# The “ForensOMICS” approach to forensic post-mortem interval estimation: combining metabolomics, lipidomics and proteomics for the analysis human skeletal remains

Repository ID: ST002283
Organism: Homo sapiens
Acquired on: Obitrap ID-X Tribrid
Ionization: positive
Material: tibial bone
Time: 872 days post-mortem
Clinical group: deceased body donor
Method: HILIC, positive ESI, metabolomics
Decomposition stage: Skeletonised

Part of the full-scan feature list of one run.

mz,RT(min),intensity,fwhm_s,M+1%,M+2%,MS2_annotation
142.0686,7.50,9.5e5,5,6,-,
146.0918,7.50,8.7e5,5,4,-,C5H12N3O2+
713.3119,7.59,1.1e6,5,44,11,
145.1330,7.65,5.5e5,5,9,-,C7H17N2O+
550.2490,7.73,4.5e6,4,27,6,C25H36N5O9+
118.0858,7.79,1.3e6,6,6,-,
130.1586,7.87,5.3e5,33,-,-,
132.1014,8.09,1.1e6,3,7,-,
166.0857,8.10,2.0e6,6,11,-,C9H12NO2+
241.9973,8.10,7.1e5,5,-,-,
145.1079,8.13,3.6e6,5,5,-,
120.0804,8.13,1.0e6,5,-,-,C8H10N+
290.8464,8.14,1.2e6,6,5,31,
206.8853,8.14,8.0e5,6,3,21,
542.7299,8.14,6.8e5,6,7,50,
122.9241,8.15,6.6e5,7,-,-,
144.1013,8.36,8.2e7,5,0,-,
145.1046,8.36,5.8e6,5,3,-,
144.1084,8.39,5.2e5,4,-,-,
118.0857,8.45,3.6e7,5,5,-,
162.1119,8.65,3.4e6,6,8,1,C7H16NO3+
226.9506,8.96,8.7e6,6,4,1,
430.9126,8.96,3.9e6,6,7,3,
362.9254,8.96,2.6e6,6,6,2,
498.8998,8.96,2.5e6,6,8,4,
566.8865,8.96,2.5e6,6,9,5,
158.9635,8.96,2.1e6,5,2,-,
634.8738,8.96,1.9e6,6,12,4,
770.8481,8.96,1.8e6,6,13,4,
838.8350,8.96,1.7e6,6,14,4,
906.8223,8.96,1.5e6,6,15,5,
974.8096,8.96,1.3e6,5,19,5,
940.8160,8.96,6.9e5,5,17,-,
872.8285,8.96,6.3e5,5,18,-,
804.8417,8.96,5.8e5,5,15,-,
702.8611,8.97,1.9e6,6,11,4,
202.1291,9.13,8.7e5,4,8,-,C7H16N5O2+
116.0701,9.16,7.1e5,6,6,-,C5H10NO2+
162.1119,9.16,6.5e5,3,8,-,C7H16NO3+
143.0810,9.55,2.1e6,3,7,-,
